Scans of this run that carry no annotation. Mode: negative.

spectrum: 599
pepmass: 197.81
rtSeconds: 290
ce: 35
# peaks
160.84/36
162.84/95
163.84/2
197.81/100

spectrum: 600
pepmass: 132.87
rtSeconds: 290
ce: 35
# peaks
132.87/100
133.04/1

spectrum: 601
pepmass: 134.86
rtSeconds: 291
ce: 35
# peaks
89.02/1
134.86/100

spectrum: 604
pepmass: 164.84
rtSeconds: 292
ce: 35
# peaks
63.00/1
91.00/1
136.93/2
164.84/100

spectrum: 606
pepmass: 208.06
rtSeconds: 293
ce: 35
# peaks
118.99/2
122.89/5
124.89/2
125.87/2
127.87/2
156.06/13
157.86/20
159.86/38
162.84/23
163.85/13
172.09/100
173.09/9

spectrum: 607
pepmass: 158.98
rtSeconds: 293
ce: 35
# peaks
57.97/16
59.01/1
59.97/4
68.99/40
71.00/1
86.99/6
87.70/2
91.88/1
102.99/52
103.99/7
112.98/38
114.99/4
130.98/100
131.98/14
141.87/1
158.85/74
158.98/3
159.07/1

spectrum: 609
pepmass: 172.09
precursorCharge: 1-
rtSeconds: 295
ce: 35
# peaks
128.88/2
131.06/2
145.00/1
156.06/63
157.05/1
157.06/6
170.07/1
172.09/100

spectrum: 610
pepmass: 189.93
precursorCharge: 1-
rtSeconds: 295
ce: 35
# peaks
61.99/3
87.70/3
87.92/37
101.95/100
102.92/94
102.95/90
103.92/50
104.93/3
105.93/4
117.95/9
118.92/9
123.95/7
131.23/3
131.61/3
143.86/32
145.94/89
146.94/52
161.87/9

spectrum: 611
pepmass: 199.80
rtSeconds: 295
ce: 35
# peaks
156.06/1
162.84/99
163.84/2
164.84/89
165.84/2
199.80/100
200.12/5

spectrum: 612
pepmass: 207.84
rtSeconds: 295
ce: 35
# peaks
122.89/3
124.89/2
127.87/1
156.06/10
157.86/17
159.86/33
162.84/16
163.85/11
172.09/100

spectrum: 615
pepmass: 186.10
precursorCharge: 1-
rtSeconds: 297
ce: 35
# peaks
57.97/10
70.58/5
70.72/4
76.78/4
81.01/5
87.70/7
87.70/9
87.70/4
91.88/4
103.79/4
105.25/4
138.02/5
139.87/6
154.54/4
156.06/22
157.88/6
185.84/5
186.10/100

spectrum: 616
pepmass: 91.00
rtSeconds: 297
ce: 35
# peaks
54.85/59
55.90/70
61.08/55
62.06/73
70.43/73
70.59/76
73.27/66
75.54/73
81.00/67
87.70/100
87.70/79
87.70/96

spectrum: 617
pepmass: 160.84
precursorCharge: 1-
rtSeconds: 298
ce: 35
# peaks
104.98/1
132.98/1
157.86/1
160.84/100

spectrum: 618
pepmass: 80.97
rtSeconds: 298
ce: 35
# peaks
54.95/79
57.49/73
61.99/78
63.49/77
69.43/85
69.89/78
72.91/86
74.70/75
75.26/73
80.81/78
81.05/100

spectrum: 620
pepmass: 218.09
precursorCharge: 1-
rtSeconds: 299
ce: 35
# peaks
156.06/7
160.84/2
172.09/100
173.09/7

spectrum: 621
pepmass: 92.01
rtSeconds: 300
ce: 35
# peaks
54.96/28
56.92/28
59.09/31
62.77/30
68.81/27
71.52/30
87.70/42
87.70/100
87.70/48
91.88/39

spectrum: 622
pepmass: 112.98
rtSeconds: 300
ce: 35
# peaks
68.99/100
112.98/6

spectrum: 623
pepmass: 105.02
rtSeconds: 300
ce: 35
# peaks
59.01/100
60.02/2
87.70/1
87.70/1

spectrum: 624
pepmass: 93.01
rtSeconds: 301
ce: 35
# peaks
50.09/26
51.14/30
51.39/29
52.78/27
58.90/28
61.24/30
65.33/28
65.60/35
67.16/35
75.10/28
75.80/29
77.41/31
84.32/39
87.70/100
92.93/100

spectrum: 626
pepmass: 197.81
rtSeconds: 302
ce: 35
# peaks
160.84/36
162.84/100
163.84/2
197.81/45

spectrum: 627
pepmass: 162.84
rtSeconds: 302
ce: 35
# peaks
118.99/1
162.84/100

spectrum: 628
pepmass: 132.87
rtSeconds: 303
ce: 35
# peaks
54.96/1
87.70/1
132.87/100

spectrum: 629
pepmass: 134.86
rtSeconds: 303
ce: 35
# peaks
89.02/1
91.88/1
134.86/100
134.89/4

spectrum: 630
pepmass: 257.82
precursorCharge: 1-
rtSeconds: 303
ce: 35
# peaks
82.95/2
84.95/12
87.70/1
219.84/45
221.84/100
257.82/12

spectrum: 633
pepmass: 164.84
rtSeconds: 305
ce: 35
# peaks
136.93/1
164.84/100

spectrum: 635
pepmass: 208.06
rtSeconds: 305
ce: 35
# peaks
122.89/4
124.89/2
127.87/1
156.06/7
157.86/22
159.86/45
160.86/1
162.84/22
163.85/14
172.09/100
173.09/8
207.84/1

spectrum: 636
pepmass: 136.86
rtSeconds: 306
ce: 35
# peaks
81.10/1
87.69/1
87.70/2
91.00/2
93.03/3
93.93/1
110.25/1
136.86/100
136.89/1

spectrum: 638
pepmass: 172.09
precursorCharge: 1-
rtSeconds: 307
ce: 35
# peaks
87.70/1
91.88/1
127.88/1
128.88/3
129.04/1
131.06/3
156.06/100
157.05/1
157.06/10
170.07/1
172.09/98

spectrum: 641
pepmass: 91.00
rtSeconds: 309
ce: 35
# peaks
50.37/35
51.58/36
53.54/32
56.54/38
58.83/38
69.86/40
79.66/37
87.70/100
87.70/54

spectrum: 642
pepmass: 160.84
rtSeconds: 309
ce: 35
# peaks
132.98/1
160.84/100

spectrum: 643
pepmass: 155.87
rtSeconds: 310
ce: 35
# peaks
54.89/1
54.97/1
57.97/88
155.87/100
156.06/7

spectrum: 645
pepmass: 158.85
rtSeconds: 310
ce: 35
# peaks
57.97/27
58.98/2
59.97/6
64.98/1
68.99/44
86.99/2
94.08/1
102.99/26
103.99/1
112.98/40
114.99/1
130.98/69
131.98/3
132.81/1
141.87/1
158.80/1
158.85/100
158.98/4

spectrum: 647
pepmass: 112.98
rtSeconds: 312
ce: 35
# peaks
68.99/100
87.70/1
112.98/6

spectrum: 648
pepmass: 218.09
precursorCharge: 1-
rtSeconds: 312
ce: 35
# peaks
156.06/16
160.84/3
172.09/100
173.09/5

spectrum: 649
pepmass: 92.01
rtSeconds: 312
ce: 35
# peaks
52.51/34
53.57/37
60.47/37
60.97/47
62.05/42
62.46/42
65.76/39
70.60/61
70.62/41
75.38/39
81.07/65
87.69/49
87.70/100
87.70/86

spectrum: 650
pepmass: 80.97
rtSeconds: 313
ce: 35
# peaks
52.85/80
73.09/100
74.85/88
75.33/95
77.19/96
77.46/95

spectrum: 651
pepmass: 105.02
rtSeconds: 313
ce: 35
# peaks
50.18/2
50.41/1
50.98/1
50.98/1
52.19/1
57.09/1
57.44/1
59.01/100
60.02/2
62.05/2
65.26/2
71.12/2
81.06/2
87.70/4
87.70/4
94.02/2
94.07/2
94.15/2

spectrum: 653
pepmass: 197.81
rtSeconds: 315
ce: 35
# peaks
160.84/37
162.84/100
163.84/2
197.81/57

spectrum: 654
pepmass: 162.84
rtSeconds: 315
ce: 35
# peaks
118.99/2
162.84/100

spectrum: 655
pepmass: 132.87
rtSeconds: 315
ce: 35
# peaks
132.87/100

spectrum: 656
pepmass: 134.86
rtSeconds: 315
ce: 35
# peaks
134.86/100

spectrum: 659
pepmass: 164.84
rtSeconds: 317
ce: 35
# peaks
58.96/1
63.00/1
81.06/1
96.96/1
129.01/1
136.93/1
164.84/100

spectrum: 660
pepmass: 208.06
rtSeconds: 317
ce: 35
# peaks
118.99/1
122.89/1
156.06/10
157.86/6
159.86/14
162.84/7
163.85/7
172.09/100
173.08/1
173.09/8

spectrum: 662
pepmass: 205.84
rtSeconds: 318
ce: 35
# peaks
87.70/1
87.70/2
122.89/13
125.87/9
126.88/3
141.87/1
155.87/2
157.86/100
158.86/2
160.84/42
161.85/11
205.84/1
206.01/1

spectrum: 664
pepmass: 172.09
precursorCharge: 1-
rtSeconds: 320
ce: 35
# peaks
87.69/1
127.88/1
128.88/3
131.06/2
156.06/68
157.06/7
170.07/1
172.09/100

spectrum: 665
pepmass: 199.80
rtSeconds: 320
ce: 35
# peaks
162.84/62
163.84/1
164.84/57
165.84/1
199.80/100
200.12/3

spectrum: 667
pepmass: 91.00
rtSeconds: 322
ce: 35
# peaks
54.79/36
55.35/37
56.35/43
62.07/40
62.07/39
76.37/41
77.85/50
79.12/41
87.70/63
87.70/100

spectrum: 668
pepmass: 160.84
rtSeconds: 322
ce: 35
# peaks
160.84/100

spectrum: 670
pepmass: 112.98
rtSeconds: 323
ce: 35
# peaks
68.99/100
70.00/1
87.70/1
112.98/7

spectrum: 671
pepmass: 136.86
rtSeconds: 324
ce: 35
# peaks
54.98/1
60.05/1
61.99/1
78.93/1
87.70/1
87.70/1
91.87/1
98.95/1
103.02/1
130.99/1
131.00/1
136.86/100

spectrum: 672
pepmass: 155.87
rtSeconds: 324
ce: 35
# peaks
57.97/66
155.87/100
156.06/4

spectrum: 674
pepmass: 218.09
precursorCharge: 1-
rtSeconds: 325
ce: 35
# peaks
156.06/18
157.06/1
160.84/2
172.09/100
173.09/7

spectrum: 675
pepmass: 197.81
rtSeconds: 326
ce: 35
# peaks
160.84/38
162.84/100
163.84/2
197.81/76

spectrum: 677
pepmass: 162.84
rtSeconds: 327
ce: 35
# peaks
118.99/3
162.84/100

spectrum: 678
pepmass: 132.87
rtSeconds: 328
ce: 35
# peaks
132.87/100

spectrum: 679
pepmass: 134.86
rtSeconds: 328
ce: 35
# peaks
134.86/100

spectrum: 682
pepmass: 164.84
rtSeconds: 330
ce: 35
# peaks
164.84/100

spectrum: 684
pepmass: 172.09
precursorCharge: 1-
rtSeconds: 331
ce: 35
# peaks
127.88/1
128.88/6
131.06/2
145.00/2
156.06/49
157.05/1
157.06/5
170.07/1
172.09/100

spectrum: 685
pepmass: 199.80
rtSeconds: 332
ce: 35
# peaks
59.50/1
71.76/1
81.10/1
87.70/1
87.70/2
93.96/2
103.73/1
110.33/2
131.22/2
131.30/1
156.06/8
158.91/2
162.84/100
163.84/2
164.84/92
186.47/1
199.80/82
200.12/25

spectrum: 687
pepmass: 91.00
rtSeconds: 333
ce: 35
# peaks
53.27/44
61.17/44
62.53/42
63.72/44
64.65/44
64.65/45
66.15/45
70.53/45
87.70/100
87.70/80
87.70/93

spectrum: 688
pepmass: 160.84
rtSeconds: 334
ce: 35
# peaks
160.84/100

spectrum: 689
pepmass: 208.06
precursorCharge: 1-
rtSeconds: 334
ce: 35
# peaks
61.29/1
80.83/1
87.70/2
87.70/2
91.88/2
93.84/1
94.01/1
94.11/1
94.84/1
101.39/1
113.23/1
118.99/2
141.55/1
156.06/14
164.53/1
172.09/100
173.09/9
196.43/1

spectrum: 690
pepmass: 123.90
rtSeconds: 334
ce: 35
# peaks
55.05/1
59.02/1
69.73/1
81.05/1
81.14/1
87.69/1
87.69/3
94.10/1
123.90/100

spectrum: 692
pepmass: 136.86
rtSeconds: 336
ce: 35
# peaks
136.86/100

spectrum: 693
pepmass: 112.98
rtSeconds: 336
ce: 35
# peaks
68.99/100
87.70/1
112.98/7

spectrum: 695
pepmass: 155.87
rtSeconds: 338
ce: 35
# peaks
57.97/83
87.70/2
155.87/100
156.06/2

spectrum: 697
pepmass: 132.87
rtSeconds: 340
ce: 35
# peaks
132.87/100

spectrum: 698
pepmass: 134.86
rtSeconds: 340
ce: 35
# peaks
134.86/100

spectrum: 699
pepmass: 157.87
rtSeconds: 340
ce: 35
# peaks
57.97/81
59.97/6
62.01/1
63.37/1
68.99/8
70.75/1
71.64/1
80.69/1
86.02/1
87.70/2
94.03/1
111.60/1
112.98/10
126.80/2
130.98/5
133.80/1
134.18/1
157.87/100

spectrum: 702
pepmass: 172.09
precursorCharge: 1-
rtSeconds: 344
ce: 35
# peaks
104.95/1
128.88/2
131.06/1
156.06/42
157.05/1
157.06/4
172.09/100

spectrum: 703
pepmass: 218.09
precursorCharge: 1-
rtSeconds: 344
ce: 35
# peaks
53.74/4
54.03/4
59.34/4
65.91/4
70.60/5
81.07/4
83.16/5
87.70/16
91.88/7
110.28/5
110.70/4
154.95/5
156.06/10
158.91/5
172.09/100
172.96/9
173.09/11
196.16/4

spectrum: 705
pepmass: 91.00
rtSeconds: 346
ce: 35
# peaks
54.12/61
54.95/65
61.42/58
64.86/65
65.16/56
65.83/63
68.37/55
69.54/65
73.37/58
81.05/62
83.06/65
86.81/59
87.70/63
87.70/75
87.70/100
90.61/61
91.08/60

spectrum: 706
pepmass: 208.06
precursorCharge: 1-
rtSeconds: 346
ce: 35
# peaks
81.06/1
87.70/2
91.88/2
93.85/1
94.01/1
108.82/1
109.17/1
110.15/1
110.27/1
118.99/1
142.06/1
156.06/10
157.06/1
172.09/100
173.08/1
173.09/8
196.12/1
198.33/1

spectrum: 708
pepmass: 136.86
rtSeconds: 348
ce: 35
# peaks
54.32/1
61.93/2
62.27/1
63.19/1
70.61/1
87.61/1
87.69/3
87.70/3
90.68/1
91.88/2
93.98/1
94.01/1
94.18/1
103.57/2
106.90/1
109.26/2
115.68/1
136.86/100

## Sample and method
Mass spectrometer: Thermo Q Exactive Orbitrap
Study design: Retinal metabolite changes in transgenic Xenopus laevis after optic nerve crush injury, compared with sham surgery and uninjured contralateral controls. Retinas were sampled 12 and 27 days after injury, with pooled retinas per sample.
Run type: blank
Dataset: Metabolomic analysis of Axon Regeneration in Xenopus laevis Retina
Accession: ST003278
